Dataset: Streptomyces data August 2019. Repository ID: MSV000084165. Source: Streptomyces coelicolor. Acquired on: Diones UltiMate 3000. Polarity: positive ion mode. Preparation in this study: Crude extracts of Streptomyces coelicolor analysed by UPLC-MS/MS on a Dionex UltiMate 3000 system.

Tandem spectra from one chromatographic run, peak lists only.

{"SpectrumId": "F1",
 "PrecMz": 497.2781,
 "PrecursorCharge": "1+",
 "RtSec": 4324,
 "m_z": [161.071,162.079,175.086,176.059,177.066,191.082,376.240,380.270,392.232,408.265],
 "i": [14.1,12.9,13.8,7.5,100.0,8.9,14.5,9.4,6.3,78.7]}

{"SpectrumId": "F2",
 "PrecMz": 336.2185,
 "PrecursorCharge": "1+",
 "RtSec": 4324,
 "m_z": [136.039,150.055,196.061,248.201,276.196,336.217],
 "i": [8.3,4.0,8.2,10.4,100.0,39.2]}

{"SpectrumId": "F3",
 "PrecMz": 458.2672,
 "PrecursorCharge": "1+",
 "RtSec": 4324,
 "m_z": [162.079,177.066,178.074,191.082,350.187,366.181,392.271,407.258,423.254,425.268],
 "i": [13.1,13.9,13.2,11.5,12.9,10.5,100.0,15.5,16.1,20.5]}

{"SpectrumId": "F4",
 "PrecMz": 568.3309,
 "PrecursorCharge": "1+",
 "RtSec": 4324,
 "m_z": [212.083,319.118,487.248,492.289,493.297,501.286,509.290,519.276,536.302,568.329],
 "i": [5.7,12.5,6.2,7.7,18.4,29.8,3.5,38.1,100.0,8.1]}

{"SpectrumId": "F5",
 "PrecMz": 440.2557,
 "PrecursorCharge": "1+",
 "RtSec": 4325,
 "m_z": [162.079,177.066,350.186,380.233,392.235,406.249,407.257,408.227,422.243,440.255],
 "i": [7.2,13.3,6.5,5.6,6.7,14.3,100.0,6.1,13.4,13.9]}

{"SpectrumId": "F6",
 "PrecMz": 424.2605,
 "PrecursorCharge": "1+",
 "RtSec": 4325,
 "m_z": [162.079,177.066,189.066,205.061,350.186,391.264,392.233,406.248,407.260,424.260],
 "i": [50.5,28.7,18.6,31.6,44.6,18.8,47.9,45.1,58.5,100.0]}

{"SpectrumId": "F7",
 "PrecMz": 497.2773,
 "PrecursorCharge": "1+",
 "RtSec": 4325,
 "m_z": [161.071,162.079,175.087,176.058,177.066,191.082,376.239,380.268,408.265],
 "i": [19.4,11.4,7.8,9.1,100.0,7.3,15.6,9.9,79.5]}

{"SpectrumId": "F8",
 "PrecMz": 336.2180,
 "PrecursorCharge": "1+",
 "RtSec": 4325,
 "m_z": [136.040,150.055,196.061,248.201,276.196,336.217],
 "i": [9.4,4.7,9.6,10.2,100.0,46.6]}

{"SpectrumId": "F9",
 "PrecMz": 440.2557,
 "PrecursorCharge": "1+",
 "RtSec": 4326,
 "m_z": [162.079,177.066,336.171,350.186,392.233,406.249,407.257,408.228,422.244,440.255],
 "i": [7.6,11.2,6.1,6.2,7.1,13.0,100.0,7.1,15.5,17.0]}

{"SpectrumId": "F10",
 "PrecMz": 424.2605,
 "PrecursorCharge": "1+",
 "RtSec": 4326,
 "m_z": [162.079,177.066,189.066,205.061,350.186,391.262,392.233,406.248,407.259,424.260],
 "i": [51.4,24.6,18.9,33.4,42.5,13.9,44.7,43.4,54.9,100.0]}

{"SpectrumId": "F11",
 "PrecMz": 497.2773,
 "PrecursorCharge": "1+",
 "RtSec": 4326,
 "m_z": [161.071,162.079,175.087,176.058,177.066,191.082,376.238,380.270,384.193,408.265],
 "i": [14.4,11.7,8.7,8.3,100.0,7.3,15.7,11.5,7.4,81.3]}

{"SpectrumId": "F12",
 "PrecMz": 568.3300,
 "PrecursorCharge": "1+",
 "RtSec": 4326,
 "m_z": [212.082,319.119,320.127,492.289,493.298,501.286,509.292,519.276,536.302,568.328],
 "i": [6.7,13.0,6.7,5.7,17.6,34.8,5.5,38.6,100.0,9.3]}

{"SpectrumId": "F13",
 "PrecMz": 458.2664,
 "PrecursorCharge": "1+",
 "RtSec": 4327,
 "m_z": [162.079,177.066,178.074,350.186,366.182,392.271,407.257,408.228,423.253,425.268],
 "i": [13.3,13.5,10.5,8.9,9.1,100.0,14.7,11.0,12.9,14.6]}

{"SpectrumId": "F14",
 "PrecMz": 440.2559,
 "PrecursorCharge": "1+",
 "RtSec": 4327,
 "m_z": [162.079,177.066,350.187,380.236,392.234,406.250,407.257,408.227,422.243,440.255],
 "i": [7.9,10.2,6.3,6.0,9.0,14.2,100.0,7.2,15.8,18.7]}

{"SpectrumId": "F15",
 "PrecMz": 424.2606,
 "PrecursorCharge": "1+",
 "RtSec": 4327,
 "m_z": [162.079,177.066,205.061,350.186,391.263,392.233,396.266,406.247,407.259,424.259],
 "i": [49.6,23.1,29.6,42.7,17.6,46.1,16.9,42.2,58.9,100.0]}

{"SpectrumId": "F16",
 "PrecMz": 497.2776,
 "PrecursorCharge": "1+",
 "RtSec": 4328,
 "m_z": [161.071,162.079,175.086,176.058,177.066,366.183,376.238,380.270,384.190,408.265],
 "i": [15.9,13.5,10.6,10.2,100.0,3.6,17.4,14.5,5.7,80.8]}

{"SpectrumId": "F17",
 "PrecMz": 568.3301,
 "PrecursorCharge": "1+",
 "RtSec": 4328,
 "m_z": [319.119,320.127,325.228,492.291,493.297,501.286,509.290,519.276,536.302,568.328],
 "i": [10.4,9.2,6.1,6.0,23.0,26.8,7.0,34.7,100.0,8.8]}

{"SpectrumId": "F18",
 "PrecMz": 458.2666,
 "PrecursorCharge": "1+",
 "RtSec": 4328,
 "m_z": [162.079,177.066,178.074,179.082,350.186,366.183,392.271,407.258,423.250,425.268],
 "i": [12.5,14.0,11.6,8.5,12.6,8.1,100.0,13.7,9.0,19.8]}

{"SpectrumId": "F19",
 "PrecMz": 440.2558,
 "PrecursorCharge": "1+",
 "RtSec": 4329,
 "m_z": [162.079,175.087,177.066,350.187,380.234,406.250,407.257,408.225,422.244,440.255],
 "i": [7.0,6.8,11.6,6.0,6.0,13.3,100.0,6.3,13.4,19.0]}

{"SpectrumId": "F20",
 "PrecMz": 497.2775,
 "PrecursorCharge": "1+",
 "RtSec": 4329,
 "m_z": [150.056,161.071,162.079,175.088,176.058,177.066,376.238,380.272,384.191,408.266],
 "i": [6.7,16.2,13.4,15.2,9.1,100.0,18.4,13.4,6.6,87.4]}

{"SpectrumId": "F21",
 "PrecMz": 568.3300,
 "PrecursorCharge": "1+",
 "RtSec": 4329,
 "m_z": [319.119,320.128,491.278,492.291,493.296,501.286,509.293,519.276,536.302,568.326],
 "i": [13.1,7.2,5.4,7.2,18.0,31.5,6.4,37.6,100.0,6.9]}

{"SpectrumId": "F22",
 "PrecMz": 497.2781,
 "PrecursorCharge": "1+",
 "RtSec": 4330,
 "m_z": [161.072,162.079,175.087,176.058,177.066,191.082,376.239,380.271,392.229,408.265],
 "i": [17.0,10.9,10.6,8.2,100.0,3.3,12.8,13.8,3.3,86.3]}

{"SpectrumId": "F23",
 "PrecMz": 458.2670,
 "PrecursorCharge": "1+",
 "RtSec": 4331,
 "m_z": [162.079,177.066,178.074,191.082,350.186,366.181,392.271,407.257,423.253,425.266],
 "i": [16.5,13.6,11.8,8.4,12.2,12.0,100.0,16.7,16.3,15.1]}

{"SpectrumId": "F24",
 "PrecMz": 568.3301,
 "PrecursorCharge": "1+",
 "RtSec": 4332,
 "m_z": [212.082,319.119,320.126,492.288,493.298,501.286,509.293,519.275,536.302,568.329],
 "i": [5.8,12.0,7.8,5.9,16.6,27.4,6.4,37.5,100.0,7.4]}

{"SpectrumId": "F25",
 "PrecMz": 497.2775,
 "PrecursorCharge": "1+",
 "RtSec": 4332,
 "m_z": [161.071,162.078,175.087,176.058,177.066,248.200,376.239,380.271,384.192,408.265],
 "i": [14.2,12.9,10.1,10.0,100.0,7.1,15.5,8.6,5.9,73.8]}

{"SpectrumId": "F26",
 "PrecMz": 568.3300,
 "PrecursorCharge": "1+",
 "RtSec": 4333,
 "m_z": [212.082,319.119,320.125,492.290,493.296,501.286,509.293,519.276,536.302,568.327],
 "i": [6.3,10.6,8.6,6.1,20.3,30.1,9.1,40.2,100.0,9.3]}

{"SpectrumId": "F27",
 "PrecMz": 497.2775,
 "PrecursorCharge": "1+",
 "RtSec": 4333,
 "m_z": [161.071,162.079,175.087,176.058,177.066,191.082,376.238,380.270,407.257,408.265],
 "i": [19.2,10.7,10.1,7.0,100.0,6.8,17.1,8.4,6.5,79.7]}

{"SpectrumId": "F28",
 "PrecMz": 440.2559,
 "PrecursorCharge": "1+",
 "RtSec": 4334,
 "m_z": [162.079,175.087,177.066,380.233,392.231,406.249,407.257,408.228,422.244,440.255],
 "i": [7.9,7.6,12.2,7.2,5.4,12.9,100.0,9.1,12.0,22.7]}

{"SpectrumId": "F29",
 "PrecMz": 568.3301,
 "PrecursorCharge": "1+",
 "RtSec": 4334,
 "m_z": [212.082,319.119,320.128,325.229,492.290,493.296,501.287,519.276,536.302,568.329],
 "i": [6.1,12.0,7.8,4.7,6.9,16.5,23.3,38.3,100.0,9.4]}

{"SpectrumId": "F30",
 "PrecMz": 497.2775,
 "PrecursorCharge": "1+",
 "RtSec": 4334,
 "m_z": [161.071,162.079,175.087,176.059,177.066,376.240,380.269,384.192,392.229,408.265],
 "i": [17.7,13.1,8.5,10.1,100.0,13.3,9.9,3.6,4.2,80.4]}

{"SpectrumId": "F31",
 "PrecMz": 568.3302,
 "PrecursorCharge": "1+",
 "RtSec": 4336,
 "m_z": [319.119,320.129,487.250,492.289,493.297,501.286,509.292,519.276,536.302,568.327],
 "i": [11.2,9.3,5.7,8.1,18.1,31.7,6.1,43.6,100.0,9.7]}

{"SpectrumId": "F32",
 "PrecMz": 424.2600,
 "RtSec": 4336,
 "m_z": [162.079,177.066,189.066,205.061,350.187,391.263,392.234,406.247,407.260,424.260],
 "i": [47.2,22.2,15.8,31.7,43.0,18.1,42.4,42.0,55.7,100.0]}

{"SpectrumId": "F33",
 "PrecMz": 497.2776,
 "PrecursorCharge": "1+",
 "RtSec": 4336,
 "m_z": [161.071,162.079,175.087,176.059,177.066,248.202,376.238,380.269,384.192,408.266],
 "i": [17.9,14.5,9.4,8.0,100.0,3.9,17.9,15.9,7.1,87.2]}

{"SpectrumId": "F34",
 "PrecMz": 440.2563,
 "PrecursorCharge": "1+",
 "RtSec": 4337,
 "m_z": [162.079,175.086,177.066,350.186,392.234,406.249,407.257,408.229,422.244,440.255],
 "i": [7.3,5.8,10.1,5.4,6.4,12.4,100.0,8.5,13.4,21.7]}

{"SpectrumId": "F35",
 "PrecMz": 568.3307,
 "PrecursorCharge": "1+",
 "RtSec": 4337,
 "m_z": [319.119,320.128,487.249,492.289,493.298,501.287,509.291,519.276,536.302,568.330],
 "i": [13.8,9.9,5.5,6.2,18.7,31.9,6.0,40.3,100.0,8.2]}

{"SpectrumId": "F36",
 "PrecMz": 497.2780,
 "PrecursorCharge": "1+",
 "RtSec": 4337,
 "m_z": [161.071,162.079,175.087,176.058,177.066,376.238,380.270,384.193,408.265,424.262],
 "i": [20.0,11.7,12.3,9.3,100.0,18.5,12.0,8.5,87.1,4.2]}

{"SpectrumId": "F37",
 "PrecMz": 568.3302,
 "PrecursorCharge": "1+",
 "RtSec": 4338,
 "m_z": [212.082,319.119,320.125,492.288,493.298,501.286,509.294,519.276,536.302,568.331],
 "i": [5.9,14.4,6.9,8.7,21.0,30.8,7.4,43.2,100.0,9.2]}

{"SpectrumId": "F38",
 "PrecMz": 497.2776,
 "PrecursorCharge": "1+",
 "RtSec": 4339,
 "m_z": [161.071,162.079,175.087,176.059,177.066,191.082,376.240,380.270,408.265],
 "i": [16.1,13.4,10.9,10.0,100.0,5.7,13.1,9.1,64.0]}

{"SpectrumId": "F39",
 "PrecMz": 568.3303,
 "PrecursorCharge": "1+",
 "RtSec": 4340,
 "m_z": [212.082,319.119,320.127,492.286,493.297,501.286,509.289,519.275,536.302,568.329],
 "i": [6.4,11.3,7.4,6.4,17.1,33.5,6.6,36.1,100.0,7.0]}

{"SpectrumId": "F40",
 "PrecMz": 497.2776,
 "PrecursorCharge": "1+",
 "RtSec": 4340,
 "m_z": [161.071,162.079,175.088,176.058,177.066,191.082,376.237,380.270,384.191,408.265],
 "i": [15.7,15.3,9.2,7.6,100.0,3.8,11.8,10.9,3.4,85.3]}

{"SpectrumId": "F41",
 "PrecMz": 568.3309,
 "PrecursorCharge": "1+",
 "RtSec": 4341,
 "m_z": [212.082,319.119,320.127,487.249,492.290,493.298,501.287,519.276,536.302,568.331],
 "i": [6.8,10.9,8.9,5.6,8.7,20.6,28.5,40.9,100.0,8.5]}

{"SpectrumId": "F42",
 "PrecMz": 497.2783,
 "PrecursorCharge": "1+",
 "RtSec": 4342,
 "m_z": [161.071,162.079,175.087,176.059,177.066,191.082,376.236,380.270,392.232,408.266],
 "i": [16.9,12.1,8.0,6.9,100.0,7.5,14.8,10.7,7.5,77.4]}

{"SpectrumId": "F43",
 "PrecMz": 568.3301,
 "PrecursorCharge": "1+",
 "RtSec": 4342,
 "m_z": [212.082,319.119,320.127,492.288,493.297,501.286,509.290,519.276,536.302,568.331],
 "i": [5.7,11.1,8.0,8.0,18.5,29.1,7.0,40.3,100.0,9.1]}

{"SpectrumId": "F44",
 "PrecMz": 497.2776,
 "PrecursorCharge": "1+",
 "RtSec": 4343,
 "m_z": [161.071,162.079,175.087,176.059,177.066,191.081,376.237,380.269,392.229,408.265],
 "i": [19.3,14.1,11.4,14.1,100.0,4.5,14.1,15.6,3.6,81.6]}

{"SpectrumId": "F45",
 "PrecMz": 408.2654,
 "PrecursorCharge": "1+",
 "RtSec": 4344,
 "m_z": [161.071,175.087,268.108,319.168,351.194,376.238,391.238,393.241,408.264],
 "i": [35.4,4.0,2.3,3.1,1.9,63.2,5.2,6.8,100.0]}

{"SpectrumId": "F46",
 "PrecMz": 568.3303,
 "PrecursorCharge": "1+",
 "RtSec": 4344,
 "m_z": [212.082,319.119,320.127,492.289,493.298,501.287,504.254,519.276,536.302,568.328],
 "i": [5.3,13.2,8.2,6.8,19.2,31.0,5.8,39.6,100.0,9.8]}

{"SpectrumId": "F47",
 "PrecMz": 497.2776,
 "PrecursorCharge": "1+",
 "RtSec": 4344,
 "m_z": [161.071,162.079,175.087,176.058,177.066,376.238,380.269,384.191,407.258,408.265],
 "i": [16.1,9.8,13.8,9.7,100.0,14.2,7.9,6.8,3.8,81.4]}

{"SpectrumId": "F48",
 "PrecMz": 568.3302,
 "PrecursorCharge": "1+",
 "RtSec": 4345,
 "m_z": [319.118,320.127,325.227,492.290,493.297,501.287,509.290,519.276,536.302,568.329],
 "i": [10.9,8.7,6.8,7.5,21.7,33.0,6.8,41.8,100.0,8.2]}

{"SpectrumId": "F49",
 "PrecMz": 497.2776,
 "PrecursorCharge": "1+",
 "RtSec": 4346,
 "m_z": [161.071,162.079,175.087,176.059,177.066,191.082,376.237,380.269,384.192,408.265],
 "i": [20.8,14.0,11.0,12.2,100.0,8.1,17.8,12.9,7.5,89.7]}

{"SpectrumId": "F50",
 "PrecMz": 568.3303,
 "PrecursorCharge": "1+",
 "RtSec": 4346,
 "m_z": [319.119,320.127,325.228,492.288,493.297,501.286,509.290,519.276,536.302,568.328],
 "i": [14.1,9.0,5.7,6.6,19.8,30.1,6.7,37.9,100.0,9.3]}

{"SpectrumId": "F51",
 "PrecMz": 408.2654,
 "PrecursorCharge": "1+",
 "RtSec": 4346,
 "m_z": [161.071,175.087,268.109,319.168,351.193,376.238,391.238,393.241,408.265],
 "i": [36.0,4.6,2.1,3.2,2.0,62.4,4.4,8.4,100.0]}

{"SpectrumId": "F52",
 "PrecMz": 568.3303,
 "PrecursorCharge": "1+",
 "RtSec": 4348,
 "m_z": [319.119,320.126,487.249,492.289,493.297,501.286,509.288,519.276,536.302,568.331],
 "i": [13.1,9.1,5.3,7.9,19.3,28.6,6.4,37.7,100.0,9.9]}

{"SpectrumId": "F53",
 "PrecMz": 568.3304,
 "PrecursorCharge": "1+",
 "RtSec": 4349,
 "m_z": [212.082,319.119,320.126,492.289,493.298,501.287,509.293,519.276,536.302,568.330],
 "i": [6.6,13.5,9.2,6.5,22.3,32.6,6.9,43.3,100.0,9.8]}

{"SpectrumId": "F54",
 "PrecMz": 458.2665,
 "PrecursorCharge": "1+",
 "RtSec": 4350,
 "m_z": [162.079,167.082,177.066,178.074,350.187,366.182,392.271,407.256,408.228,425.266],
 "i": [13.1,100.0,12.3,7.9,8.6,6.9,61.8,9.0,8.5,15.0]}

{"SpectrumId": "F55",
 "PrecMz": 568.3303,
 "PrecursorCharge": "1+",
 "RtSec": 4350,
 "m_z": [212.082,319.119,320.127,492.288,493.297,501.286,509.293,519.276,536.302,568.328],
 "i": [5.9,12.2,7.7,7.0,19.0,30.8,5.4,38.9,100.0,8.9]}

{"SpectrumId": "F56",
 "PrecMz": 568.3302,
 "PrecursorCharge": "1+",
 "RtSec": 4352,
 "m_z": [212.082,319.119,320.126,492.290,493.298,501.287,509.291,519.276,536.302,568.329],
 "i": [6.0,12.0,8.1,7.8,20.1,29.5,7.4,43.1,100.0,8.4]}

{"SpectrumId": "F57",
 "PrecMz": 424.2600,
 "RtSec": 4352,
 "m_z": [162.079,177.066,189.066,205.061,350.187,391.264,392.232,406.242,407.260,424.259],
 "i": [42.9,26.8,16.3,26.5,39.1,16.8,46.6,42.8,54.5,100.0]}

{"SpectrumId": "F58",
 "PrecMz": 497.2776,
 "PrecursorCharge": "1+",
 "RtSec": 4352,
 "m_z": [161.071,162.079,175.087,176.059,177.066,248.201,376.237,380.269,407.256,408.265],
 "i": [18.7,10.6,4.3,9.6,100.0,3.9,18.7,15.6,4.2,77.2]}

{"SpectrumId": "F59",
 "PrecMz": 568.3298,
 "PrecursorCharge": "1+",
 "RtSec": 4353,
 "m_z": [212.082,319.119,320.127,492.289,493.297,501.286,509.290,519.276,536.302,568.329],
 "i": [6.3,12.0,7.7,6.6,20.3,31.1,6.6,39.0,100.0,8.6]}

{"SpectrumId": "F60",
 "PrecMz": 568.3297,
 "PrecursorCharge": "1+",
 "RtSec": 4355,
 "m_z": [212.082,319.119,320.127,492.291,493.297,501.286,509.291,519.276,536.302,568.329],
 "i": [6.0,11.6,8.3,6.9,19.2,28.8,6.0,39.6,100.0,8.8]}

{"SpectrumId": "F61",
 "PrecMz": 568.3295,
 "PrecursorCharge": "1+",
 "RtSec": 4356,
 "m_z": [212.082,319.119,320.127,492.288,493.298,501.286,509.291,519.276,536.302,568.329],
 "i": [6.4,11.4,7.8,6.2,18.0,30.9,7.1,40.3,100.0,8.9]}

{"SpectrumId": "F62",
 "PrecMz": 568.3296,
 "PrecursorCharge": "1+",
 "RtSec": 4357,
 "m_z": [212.082,319.119,320.127,492.289,493.297,501.286,509.293,519.276,536.302,568.329],
 "i": [5.9,11.0,6.7,7.7,17.6,28.5,5.2,39.5,100.0,7.9]}

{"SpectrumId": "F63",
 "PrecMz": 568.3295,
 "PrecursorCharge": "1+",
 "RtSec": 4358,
 "m_z": [212.082,319.119,320.126,492.289,493.297,501.286,509.290,519.275,536.302,568.327],
 "i": [5.6,13.0,8.0,7.0,19.8,30.3,6.3,39.8,100.0,10.1]}

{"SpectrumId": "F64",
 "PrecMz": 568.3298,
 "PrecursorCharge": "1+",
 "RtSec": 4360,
 "m_z": [212.082,319.119,320.127,492.289,493.298,501.286,509.290,519.276,536.302,568.328],
 "i": [6.3,11.2,8.5,7.2,19.7,31.2,6.7,40.2,100.0,9.0]}

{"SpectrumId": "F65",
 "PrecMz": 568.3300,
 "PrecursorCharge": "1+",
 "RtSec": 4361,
 "m_z": [212.082,319.119,320.127,492.289,493.297,501.286,509.290,519.276,536.302,568.329],
 "i": [6.1,12.0,7.6,6.7,18.5,31.2,5.5,42.3,100.0,7.8]}

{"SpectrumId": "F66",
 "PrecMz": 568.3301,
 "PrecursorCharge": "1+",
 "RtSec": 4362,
 "m_z": [212.082,319.118,320.127,492.288,493.297,501.286,509.290,519.276,536.302,568.328],
 "i": [5.6,11.4,6.9,6.5,17.8,29.7,6.2,41.5,100.0,9.6]}

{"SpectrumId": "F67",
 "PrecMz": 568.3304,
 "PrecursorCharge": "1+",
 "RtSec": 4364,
 "m_z": [212.082,319.119,320.126,492.288,493.297,501.286,509.292,519.276,536.302,568.328],
 "i": [6.9,12.5,8.7,7.5,20.8,32.1,5.9,42.0,100.0,9.9]}

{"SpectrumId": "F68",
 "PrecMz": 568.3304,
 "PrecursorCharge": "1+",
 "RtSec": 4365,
 "m_z": [319.119,320.126,487.249,492.289,493.297,501.286,509.290,519.276,536.302,568.328],
 "i": [11.5,8.0,5.7,6.6,17.7,30.4,5.6,37.2,100.0,9.1]}

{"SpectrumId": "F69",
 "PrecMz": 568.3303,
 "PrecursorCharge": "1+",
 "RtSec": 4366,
 "m_z": [212.082,319.119,320.126,492.290,493.298,501.287,509.292,519.276,536.302,568.329],
 "i": [6.7,12.0,9.0,7.9,20.4,29.6,6.7,42.4,100.0,8.3]}

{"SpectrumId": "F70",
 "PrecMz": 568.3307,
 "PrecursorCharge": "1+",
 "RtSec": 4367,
 "m_z": [212.082,319.119,320.127,492.289,493.297,501.287,509.292,519.276,536.302,568.328],
 "i": [6.1,12.1,7.8,7.6,18.3,27.2,5.8,41.8,100.0,9.0]}

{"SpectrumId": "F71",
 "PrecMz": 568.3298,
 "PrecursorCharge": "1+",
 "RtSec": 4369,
 "m_z": [212.082,319.119,320.127,492.289,493.298,501.287,509.292,519.276,536.302,568.329],
 "i": [5.5,11.8,8.8,6.6,17.5,29.0,6.0,41.1,100.0,8.2]}

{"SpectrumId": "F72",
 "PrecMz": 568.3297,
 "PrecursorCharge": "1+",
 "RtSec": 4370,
 "m_z": [212.082,319.119,320.127,492.288,493.298,501.287,509.292,519.276,536.302,568.328],
 "i": [5.6,12.3,7.3,6.7,19.9,30.4,5.3,39.0,100.0,9.4]}

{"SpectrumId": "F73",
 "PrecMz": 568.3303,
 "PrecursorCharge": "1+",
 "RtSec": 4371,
 "m_z": [212.082,319.119,320.127,492.288,493.297,501.287,509.291,519.276,536.302,568.329],
 "i": [6.0,11.9,7.7,7.6,21.0,31.2,6.4,40.9,100.0,9.2]}

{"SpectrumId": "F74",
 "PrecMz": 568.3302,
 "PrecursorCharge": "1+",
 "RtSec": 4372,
 "m_z": [212.082,319.119,320.127,325.228,492.291,493.297,501.287,519.276,536.302,568.329],
 "i": [5.8,11.5,7.4,5.6,7.3,17.9,30.6,39.3,100.0,9.4]}

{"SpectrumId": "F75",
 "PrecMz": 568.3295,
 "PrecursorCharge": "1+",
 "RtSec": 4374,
 "m_z": [212.082,319.119,320.127,492.289,493.298,501.286,509.292,519.276,536.302,568.328],
 "i": [6.0,13.5,7.9,7.7,19.6,32.3,6.6,40.8,100.0,8.5]}

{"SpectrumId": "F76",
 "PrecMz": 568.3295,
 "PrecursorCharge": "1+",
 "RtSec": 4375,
 "m_z": [212.082,319.119,320.126,492.289,493.297,501.287,509.291,519.276,536.302,568.328],
 "i": [6.7,13.5,8.3,7.4,18.8,30.9,6.0,41.1,100.0,8.0]}

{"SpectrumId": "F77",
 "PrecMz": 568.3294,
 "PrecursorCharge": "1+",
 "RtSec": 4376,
 "m_z": [212.082,319.119,320.127,492.290,493.297,501.287,509.291,519.276,536.302,568.329],
 "i": [6.3,11.3,8.4,7.2,21.7,30.0,5.4,40.5,100.0,9.1]}

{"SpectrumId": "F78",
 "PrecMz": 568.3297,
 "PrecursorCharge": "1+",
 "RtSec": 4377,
 "m_z": [212.082,319.119,320.127,492.290,493.297,501.287,509.292,519.276,536.302,568.329],
 "i": [6.0,11.7,8.0,7.9,18.3,31.8,6.8,39.6,100.0,9.9]}

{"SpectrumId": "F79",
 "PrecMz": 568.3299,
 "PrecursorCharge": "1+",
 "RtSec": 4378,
 "m_z": [212.082,319.119,320.127,492.288,493.297,501.286,509.292,519.276,536.302,568.327],
 "i": [5.5,12.2,7.2,7.6,19.3,30.9,6.5,40.1,100.0,12.5]}

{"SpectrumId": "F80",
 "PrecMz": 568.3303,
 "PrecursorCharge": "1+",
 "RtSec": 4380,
 "m_z": [212.082,319.119,320.127,492.288,493.297,501.286,509.292,519.276,536.302,568.328],
 "i": [6.1,13.4,8.1,7.1,17.6,30.6,6.6,40.6,100.0,14.5]}

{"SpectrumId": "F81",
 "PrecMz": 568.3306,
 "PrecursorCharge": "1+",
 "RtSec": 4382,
 "m_z": [212.082,319.119,320.127,492.288,493.297,501.286,509.291,519.276,536.302,568.327],
 "i": [6.4,13.6,7.1,7.8,18.7,29.5,5.4,38.0,100.0,14.5]}

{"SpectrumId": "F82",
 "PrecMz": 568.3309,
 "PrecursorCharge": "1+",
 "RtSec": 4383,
 "m_z": [212.082,319.119,320.126,492.289,493.297,501.286,509.291,519.276,536.302,568.327],
 "i": [6.1,11.7,8.1,7.0,19.9,32.3,5.9,39.8,100.0,15.5]}

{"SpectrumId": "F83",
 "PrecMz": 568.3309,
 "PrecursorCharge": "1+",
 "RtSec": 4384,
 "m_z": [212.082,319.119,320.127,492.290,493.297,501.286,509.293,519.276,536.302,568.327],
 "i": [5.7,11.9,7.8,7.4,18.0,29.5,5.4,38.8,100.0,14.2]}

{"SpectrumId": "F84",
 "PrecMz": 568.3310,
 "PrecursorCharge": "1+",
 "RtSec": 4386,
 "m_z": [212.082,319.119,320.127,492.289,493.297,501.286,509.292,519.276,536.302,568.328],
 "i": [5.4,11.7,7.1,6.8,18.4,28.7,5.1,37.0,100.0,14.8]}

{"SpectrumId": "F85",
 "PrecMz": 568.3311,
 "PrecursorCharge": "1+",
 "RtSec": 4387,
 "m_z": [212.082,319.119,320.127,492.290,493.297,501.286,509.292,519.276,536.302,568.327],
 "i": [6.5,11.6,7.8,6.7,16.6,28.7,6.1,37.8,100.0,14.4]}

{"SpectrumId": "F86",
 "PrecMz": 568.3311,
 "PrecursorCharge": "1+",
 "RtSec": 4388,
 "m_z": [212.082,319.119,320.127,492.289,493.297,501.286,509.293,519.276,536.302,568.328],
 "i": [5.5,12.6,7.8,6.3,19.3,29.5,5.3,39.5,100.0,16.5]}

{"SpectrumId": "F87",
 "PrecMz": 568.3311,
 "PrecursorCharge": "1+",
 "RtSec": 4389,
 "m_z": [212.082,319.119,320.126,492.288,493.297,501.286,509.292,519.276,536.302,568.328],
 "i": [5.1,11.4,7.6,6.8,18.5,29.5,6.8,35.1,100.0,17.5]}

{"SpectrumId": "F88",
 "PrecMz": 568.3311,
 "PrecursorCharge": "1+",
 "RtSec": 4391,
 "m_z": [212.082,319.119,320.127,492.290,493.297,501.286,509.292,519.276,536.302,568.328],
 "i": [5.8,13.3,6.9,7.7,17.8,29.4,6.8,43.4,100.0,16.3]}

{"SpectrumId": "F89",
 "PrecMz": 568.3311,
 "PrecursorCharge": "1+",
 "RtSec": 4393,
 "m_z": [212.082,319.119,320.128,492.289,493.297,501.286,509.292,519.276,536.302,568.328],
 "i": [6.1,12.1,8.0,8.0,18.4,28.5,7.2,40.0,100.0,14.8]}

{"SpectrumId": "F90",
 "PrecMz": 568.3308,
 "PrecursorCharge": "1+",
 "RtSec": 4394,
 "m_z": [212.083,319.119,320.127,492.289,493.297,501.287,509.292,519.276,536.302,568.329],
 "i": [5.2,12.3,7.4,6.6,16.9,27.3,5.4,39.6,100.0,14.4]}

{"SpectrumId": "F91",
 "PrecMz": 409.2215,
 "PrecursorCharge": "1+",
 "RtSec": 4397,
 "m_z": [175.087,240.113,241.116,295.227,317.208,363.214,377.244,399.759,400.254,409.220],
 "i": [2.9,5.1,7.6,3.6,7.6,30.8,3.7,2.3,2.6,100.0]}

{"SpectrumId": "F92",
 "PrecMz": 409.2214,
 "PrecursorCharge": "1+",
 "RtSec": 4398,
 "m_z": [161.071,175.086,240.113,241.117,295.225,317.209,363.214,377.242,399.761,409.220],
 "i": [1.8,3.0,6.4,6.3,2.9,6.4,29.3,3.5,2.4,100.0]}

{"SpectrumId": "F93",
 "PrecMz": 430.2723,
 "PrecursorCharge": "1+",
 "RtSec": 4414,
 "m_z": [147.055,162.055,177.066,178.074,179.082,198.222,207.077,224.201,233.056,301.227],
 "i": [38.7,18.8,100.0,39.8,57.5,35.7,20.2,18.9,29.7,23.3]}

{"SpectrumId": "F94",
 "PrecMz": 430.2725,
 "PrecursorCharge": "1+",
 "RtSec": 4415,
 "m_z": [147.055,162.055,177.066,178.074,179.082,198.222,207.077,224.201,233.056,301.228],
 "i": [36.4,20.1,100.0,40.7,54.7,34.0,21.3,22.2,33.5,25.6]}

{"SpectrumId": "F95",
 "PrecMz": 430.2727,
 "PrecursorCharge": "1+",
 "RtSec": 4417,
 "m_z": [147.055,162.055,177.066,178.074,179.082,198.222,207.076,224.201,233.056,301.227],
 "i": [36.4,20.1,100.0,44.2,58.2,35.8,19.3,17.1,29.6,26.0]}

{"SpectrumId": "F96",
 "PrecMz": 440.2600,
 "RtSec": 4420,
 "m_z": [62.061,191.081,268.263,299.258,303.207,340.321,380.233,391.201,408.228,440.254],
 "i": [12.7,5.5,7.5,100.0,11.4,12.6,14.1,5.1,30.1,23.0]}

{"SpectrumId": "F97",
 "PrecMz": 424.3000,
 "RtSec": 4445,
 "m_z": [161.071,240.113,252.113,392.270,396.264,406.249],
 "i": [3.0,4.4,5.0,100.0,17.9,7.8]}

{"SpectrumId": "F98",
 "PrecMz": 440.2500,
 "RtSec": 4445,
 "m_z": [228.076,232.073,240.077,296.139,299.258,352.238,380.233,407.257,408.228,440.255],
 "i": [8.1,2.7,3.4,3.2,7.7,2.7,32.9,3.1,18.6,100.0]}

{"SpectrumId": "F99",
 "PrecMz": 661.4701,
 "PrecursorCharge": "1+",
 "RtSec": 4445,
 "m_z": [161.071,175.087,177.066,193.097,264.196,469.379,521.375,611.431,612.415,629.442],
 "i": [11.1,6.2,44.1,19.7,24.3,100.0,5.5,36.0,12.0,17.4]}

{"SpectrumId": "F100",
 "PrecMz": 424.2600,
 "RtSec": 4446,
 "m_z": [161.071,201.066,240.076,252.113,364.239,381.241,392.272,396.264,406.249,424.256],
 "i": [15.0,4.4,6.0,5.3,7.0,8.1,100.0,53.7,38.2,39.0]}

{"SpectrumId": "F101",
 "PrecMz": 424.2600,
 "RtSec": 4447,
 "m_z": [161.071,335.163,364.238,374.223,381.241,392.229,392.268,396.264,406.249,424.257],
 "i": [36.6,9.4,15.3,9.4,11.5,44.8,72.1,92.6,100.0,78.0]}

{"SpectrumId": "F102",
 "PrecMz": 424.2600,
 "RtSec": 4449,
 "m_z": [161.071,349.179,364.238,374.222,381.242,392.230,392.270,396.265,406.249,424.257],
 "i": [38.5,6.9,18.0,9.2,7.4,50.0,23.1,60.6,100.0,72.5]}

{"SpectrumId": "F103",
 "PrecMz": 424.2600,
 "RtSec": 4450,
 "m_z": [161.071,335.163,349.178,364.238,374.224,392.233,392.271,396.265,406.249,424.255],
 "i": [39.1,8.3,6.8,16.7,7.6,52.1,8.5,44.6,100.0,62.5]}

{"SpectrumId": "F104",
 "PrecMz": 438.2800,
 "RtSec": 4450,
 "m_z": [382.284,392.270,410.280,438.276],
 "i": [4.0,25.8,100.0,15.2]}

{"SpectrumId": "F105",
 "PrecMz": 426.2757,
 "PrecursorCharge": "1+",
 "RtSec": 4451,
 "m_z": [177.066,200.095,228.089,252.113,253.121,366.254,393.278,394.248,408.264,426.275],
 "i": [30.4,23.5,35.8,21.7,18.4,39.9,100.0,57.0,36.9,38.0]}

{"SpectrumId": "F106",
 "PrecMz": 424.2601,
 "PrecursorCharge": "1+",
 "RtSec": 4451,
 "m_z": [161.071,335.163,349.178,364.238,374.222,375.235,392.231,396.265,406.249,424.254],
 "i": [38.4,7.3,6.3,15.2,8.1,5.1,53.8,37.6,100.0,57.1]}

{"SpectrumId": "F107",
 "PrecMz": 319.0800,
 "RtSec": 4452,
 "m_z": [85.977,127.055,143.049,145.065,155.060,191.016,272.877,301.126,319.079],
 "i": [3.8,5.5,7.2,88.4,100.0,49.6,5.3,4.5,6.5]}

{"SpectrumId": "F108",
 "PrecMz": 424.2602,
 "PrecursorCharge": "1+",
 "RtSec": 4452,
 "m_z": [161.071,335.163,349.180,364.238,374.222,375.235,379.238,392.232,396.264,406.249],
 "i": [36.1,6.8,7.5,16.9,8.6,4.4,5.6,57.6,28.5,100.0]}

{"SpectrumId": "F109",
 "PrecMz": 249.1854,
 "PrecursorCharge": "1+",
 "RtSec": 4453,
 "m_z": [57.071,137.060,193.122,249.185],
 "i": [10.0,4.0,61.1,100.0]}

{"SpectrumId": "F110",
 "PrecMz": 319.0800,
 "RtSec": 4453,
 "m_z": [137.044,143.049,145.065,155.060,160.871,191.017,200.926,245.076,290.893,319.078],
 "i": [5.0,9.7,89.8,100.0,4.4,49.0,4.0,4.5,4.4,7.9]}

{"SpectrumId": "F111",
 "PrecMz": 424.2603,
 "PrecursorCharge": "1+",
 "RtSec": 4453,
 "m_z": [161.071,335.163,349.178,364.238,374.222,392.232,396.265,406.249,409.278,424.259],
 "i": [34.2,7.6,6.4,16.3,10.4,53.1,29.5,100.0,6.5,48.0]}

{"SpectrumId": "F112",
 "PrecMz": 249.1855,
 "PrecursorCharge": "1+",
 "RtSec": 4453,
 "m_z": [57.071,137.060,193.122,249.185],
 "i": [10.4,4.4,63.6,100.0]}

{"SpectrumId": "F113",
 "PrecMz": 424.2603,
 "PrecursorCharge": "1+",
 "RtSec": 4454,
 "m_z": [161.071,335.164,349.178,364.238,374.222,392.232,396.265,406.249,409.276,424.259],
 "i": [36.8,7.2,6.3,17.5,10.2,55.3,32.0,100.0,7.6,51.2]}

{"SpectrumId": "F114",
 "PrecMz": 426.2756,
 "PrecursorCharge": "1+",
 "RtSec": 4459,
 "m_z": [177.066,200.095,228.089,252.113,253.121,333.217,378.254,393.278,408.265,426.272],
 "i": [26.1,24.1,31.6,22.8,20.4,47.2,14.8,100.0,26.4,19.5]}

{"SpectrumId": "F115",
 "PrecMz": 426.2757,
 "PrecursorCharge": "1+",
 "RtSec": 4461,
 "m_z": [177.066,200.095,228.090,252.113,253.121,333.217,378.254,393.278,408.265,426.273],
 "i": [26.2,20.8,30.4,22.9,17.3,16.7,15.0,100.0,25.1,16.8]}

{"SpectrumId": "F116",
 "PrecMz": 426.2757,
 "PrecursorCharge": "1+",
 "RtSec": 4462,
 "m_z": [177.066,200.095,228.089,252.113,253.121,268.108,378.254,393.278,408.265,426.272],
 "i": [30.2,27.1,36.0,26.1,18.6,10.5,16.7,100.0,24.7,16.3]}

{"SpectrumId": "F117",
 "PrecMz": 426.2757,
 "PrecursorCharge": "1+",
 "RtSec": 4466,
 "m_z": [177.066,200.094,228.090,252.113,253.121,268.108,378.254,393.277,408.266,426.274],
 "i": [26.8,23.4,32.9,22.4,17.7,9.8,15.8,100.0,24.8,15.3]}

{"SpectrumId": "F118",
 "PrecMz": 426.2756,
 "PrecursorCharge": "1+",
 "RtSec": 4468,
 "m_z": [177.066,200.095,228.090,252.113,253.121,268.108,378.254,393.278,408.268,426.275],
 "i": [30.1,22.2,33.6,23.8,20.1,10.3,16.3,100.0,23.3,17.8]}
